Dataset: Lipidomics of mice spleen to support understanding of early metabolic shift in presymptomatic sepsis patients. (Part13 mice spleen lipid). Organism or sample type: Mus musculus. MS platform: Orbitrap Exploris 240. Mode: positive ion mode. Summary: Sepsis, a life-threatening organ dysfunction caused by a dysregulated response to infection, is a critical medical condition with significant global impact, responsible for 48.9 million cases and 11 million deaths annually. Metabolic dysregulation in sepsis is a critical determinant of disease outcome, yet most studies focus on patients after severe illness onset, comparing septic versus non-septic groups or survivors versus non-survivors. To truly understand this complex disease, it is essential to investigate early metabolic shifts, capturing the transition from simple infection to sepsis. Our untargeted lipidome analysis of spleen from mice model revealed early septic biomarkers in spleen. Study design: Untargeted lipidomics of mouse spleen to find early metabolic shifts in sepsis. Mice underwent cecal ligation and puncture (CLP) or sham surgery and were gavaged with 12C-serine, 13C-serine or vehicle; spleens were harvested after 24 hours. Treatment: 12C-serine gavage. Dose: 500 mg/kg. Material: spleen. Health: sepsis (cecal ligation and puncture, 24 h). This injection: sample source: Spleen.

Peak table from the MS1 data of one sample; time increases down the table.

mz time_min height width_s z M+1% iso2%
503.108 3.58 5.0e5 4 1 49 25
559.074 3.58 3.9e5 4 - - -
300.061 3.58 2.4e5 5 - - -
225.043 3.58 2.3e5 4 - - -
560.075 3.58 2.3e5 4 - - -
688.198 3.61 2.6e5 4 1 45 43
355.070 3.62 6.3e5 4 1 28 17
478.178 3.62 5.8e5 4 1 38 25
282.905 3.62 2.2e5 29 - - -
407.350 3.64 2.1e5 3 1 19 -
688.161 3.65 3.8e5 5 1 67 43
694.417 3.65 2.1e5 4 1 43 -
562.402 3.67 1.1e6 4 1 38 -
489.313 3.67 4.9e5 3 1 35 -
534.371 3.67 2.3e5 3 1 40 -
502.345 3.68 9.9e5 3 1 37 -
490.344 3.68 3.4e5 3 - - -
481.284 3.69 1.9e6 3 1 33 -
560.423 3.69 1.2e6 5 1 38 8
497.258 3.69 1.0e6 3 1 34 -
546.407 3.69 9.0e5 3 - - -
403.240 3.69 4.5e5 2 - - -
224.128 3.72 8.4e5 34 - - -
884.542 3.74 1.4e6 6 - - -
224.063 3.75 2.4e6 5 - - -
268.978 3.75 1.9e6 4 - - -
285.009 3.75 1.9e6 3 - - -
281.051 3.75 1.7e6 3 - - -
728.229 3.75 1.1e6 4 - - -
743.240 3.76 2.3e6 5 - - -
519.139 3.76 2.2e6 5 - - -
651.146 3.76 2.0e6 3 - - -
227.450 3.76 1.9e6 4 - - -
388.394 3.76 1.8e6 54 - - -
227.022 3.76 1.7e6 5 - - -
656.226 3.80 2.3e6 3 - - -
633.151 3.80 1.7e6 3 - - -
649.124 3.80 1.4e6 3 - - -
650.126 3.80 9.9e5 3 - - -
635.149 3.80 5.5e5 3 - - -
670.241 3.81 8.3e5 3 1 59 -
350.892 3.82 2.7e5 14 - - -
740.557 3.82 2.3e5 3 - - -
555.176 3.82 2.2e5 25 - - -
368.425 3.83 3.6e5 54 - - -
701.525 3.83 2.9e5 3 - - -
499.334 3.85 1.6e6 6 1 37 -
544.391 3.85 4.6e5 5 1 41 -
558.406 3.85 3.0e5 4 - - -
432.280 3.85 2.2e5 37 - - -
502.498 3.86 2.8e5 4 1 35 -
354.409 3.87 1.7e6 5 1 28 -
798.563 3.87 2.7e5 6 - - -
347.294 3.87 2.6e5 4 - - -
566.441 3.87 2.5e5 3 - - -
669.153 3.88 3.8e5 3 1 55 40
419.350 3.88 3.1e5 5 1 29 -
709.146 3.89 2.2e5 3 1 62 49
774.564 3.90 2.3e5 6 - - -
238.099 3.92 2.2e5 55 - - -
360.324 3.93 1.6e6 5 1 24 -
422.294 3.93 5.1e5 5 1 28 -
321.315 3.93 5.0e5 5 1 21 -
487.334 3.93 3.9e5 3 1 27 -
697.658 3.93 3.5e5 4 1 48 -
376.298 3.93 2.4e5 5 - - -
860.544 3.94 1.8e6 4 1 47 16
560.423 3.94 5.5e5 4 1 44 -
843.517 3.94 2.6e5 4 1 52 -
744.225 3.97 3.2e5 5 1 69 54
716.194 3.97 2.1e5 6 1 59 40
886.559 4.02 6.2e5 4 1 51 18
593.158 4.03 4.9e5 5 1 61 39
214.918 4.03 2.8e5 47 - - -
800.581 4.03 2.5e5 5 1 45 -
419.316 4.03 2.4e5 18 - - -
439.274 4.03 2.4e5 5 - - -
780.191 4.03 2.1e5 3 1 76 62
669.155 4.04 2.1e6 4 1 58 46
586.439 4.04 1.8e6 5 1 37 11
513.349 4.04 1.4e6 4 1 35 7
822.147 4.04 1.3e6 5 1 79 61
760.255 4.04 1.3e6 5 1 76 55
706.193 4.04 1.2e6 4 1 48 19
371.240 4.04 4.6e5 4 1 22 -
300.145 4.04 3.7e5 20 - - -
210.110 4.04 2.5e5 3 - - -
485.360 4.04 2.2e5 4 1 38 -
709.147 4.05 6.0e5 5 1 65 48
746.238 4.05 5.7e5 4 1 70 56
725.121 4.05 2.8e5 5 1 67 59
572.422 4.05 2.6e5 5 1 53 23
836.544 4.06 2.4e6 8 1 53 16
732.223 4.06 1.5e6 5 1 63 48
841.499 4.06 3.5e5 5 1 50 -
538.181 4.07 1.1e6 5 1 46 30
515.478 4.07 5.8e5 5 1 34 -
819.517 4.07 4.5e5 8 1 44 -
598.149 4.07 3.7e5 3 - - -
656.227 4.07 3.2e5 5 - - -
429.089 4.07 2.2e5 8 1 45 -
398.399 4.09 5.5e5 5 1 35 -
508.376 4.09 4.8e5 5 1 28 -
529.494 4.09 3.5e5 5 1 41 -
543.510 4.10 2.4e6 4 1 37 7
492.403 4.10 2.4e6 5 1 31 7
852.230 4.10 7.5e5 5 1 81 73
270.243 4.10 5.4e5 5 1 22 -
460.363 4.10 3.0e5 5 1 33 -
595.137 4.12 2.1e6 5 1 61 45
730.245 4.12 2.0e6 4 1 70 44
505.087 4.12 8.9e5 4 1 45 32
297.279 4.12 7.6e5 5 1 24 -
723.143 4.12 5.8e5 5 1 73 49
685.186 4.12 5.5e5 4 1 59 48
577.127 4.12 4.4e5 4 - - -
489.055 4.12 3.4e5 5 - - -
706.212 4.13 8.4e5 6 1 28 -
707.169 4.13 7.2e5 4 1 71 55
312.326 4.13 7.1e5 4 1 28 -
675.676 4.13 4.9e5 5 1 48 -
606.476 4.13 3.3e5 3 - - -
578.127 4.13 3.0e5 3 1 54 -
471.299 4.13 2.3e5 4 - - -
360.324 4.13 2.2e5 5 - - -
746.259 4.13 2.2e5 6 1 52 -
265.253 4.14 2.2e5 4 - - -
372.101 4.15 5.5e5 5 - - -
601.180 4.15 3.4e5 5 1 57 49
209.102 4.15 2.7e5 5 - - -
536.165 4.15 2.6e5 5 - - -
594.159 4.15 2.2e5 7 - - -
202.078 4.16 2.1e6 5 1 16 -
503.107 4.16 1.1e6 4 1 49 28
638.271 4.16 8.5e5 5 1 65 52
299.062 4.16 8.0e5 5 1 23 13
617.153 4.16 6.2e5 4 1 54 44
203.086 4.16 3.9e5 5 - - -
281.053 4.16 2.4e5 5 - - -
610.239 4.16 2.4e5 4 - - -
778.580 4.16 2.4e5 4 - - -
801.507 4.16 2.2e5 11 - - -
600.146 4.16 2.2e5 5 1 53 -
336.260 4.17 5.7e5 5 3 77 -
1006.767 4.18 1.4e6 5 1 68 31
593.158 4.18 4.0e5 7 - - -
934.639 4.18 3.3e5 4 1 63 -
304.300 4.18 2.2e5 53 - - -
955.569 4.18 2.2e5 3 - - -
822.147 4.19 9.0e5 4 1 75 64
642.211 4.21 1.3e6 4 - - -
643.211 4.21 9.4e5 4 1 62 26
629.378 4.21 2.9e5 4 1 45 -
538.447 4.22 2.3e5 5 1 33 -
862.560 4.23 3.7e5 5 1 57 16
431.309 4.23 3.3e5 5 1 31 -
586.438 4.24 2.1e5 5 1 31 -
852.230 4.25 4.4e5 6 1 72 68
758.276 4.26 4.6e5 5 1 64 47
730.245 4.27 8.9e5 5 1 67 51
685.186 4.27 3.8e5 4 1 65 51
812.544 4.28 2.6e6 5 1 49 15
337.274 4.28 2.1e5 5 - - -
795.517 4.29 6.2e5 5 1 49 16
817.499 4.29 3.6e5 5 1 44 -
538.181 4.31 7.7e5 5 1 47 34
598.149 4.33 2.9e5 5 1 56 41
886.560 4.35 3.3e5 5 1 52 28
223.064 4.35 2.7e5 15 - - -
856.513 4.35 2.3e5 6 1 45 -
670.468 4.36 2.2e6 5 1 49 9
712.515 4.36 4.5e5 5 1 47 -
653.441 4.36 3.1e5 5 1 57 -
822.147 4.37 1.2e6 5 1 73 58
698.499 4.37 9.3e5 4 1 45 12
838.559 4.37 6.2e5 5 1 58 15
850.179 4.37 3.7e5 4 1 67 71
574.438 4.37 2.6e5 5 - - -
714.250 4.38 4.4e5 5 - - -
715.251 4.38 3.3e5 4 1 59 33
732.243 4.38 2.8e5 7 - - -
818.242 4.39 5.7e5 7 1 65 59
808.223 4.39 3.5e5 9 1 57 44
429.089 4.39 2.6e5 12 1 40 21
503.887 4.40 1.4e6 5 2 76 -
783.110 4.40 1.3e6 5 1 69 59
804.227 4.40 1.1e6 6 1 76 52
727.143 4.40 7.3e5 7 1 66 58
1006.768 4.40 4.9e5 5 1 65 22
852.231 4.40 3.7e5 5 1 81 69
767.135 4.40 2.1e5 4 1 72 52
667.177 4.41 7.5e5 8 1 64 52
780.191 4.44 7.1e5 9 1 74 55
771.517 4.44 7.0e5 5 1 49 16
337.274 4.44 4.7e5 5 1 17 -
496.473 4.44 4.5e5 5 1 42 -
836.254 4.44 3.5e5 9 1 65 61
793.499 4.44 3.0e5 5 1 49 -
758.276 4.44 2.9e5 9 1 63 53
809.464 4.44 2.2e5 5 1 33 -
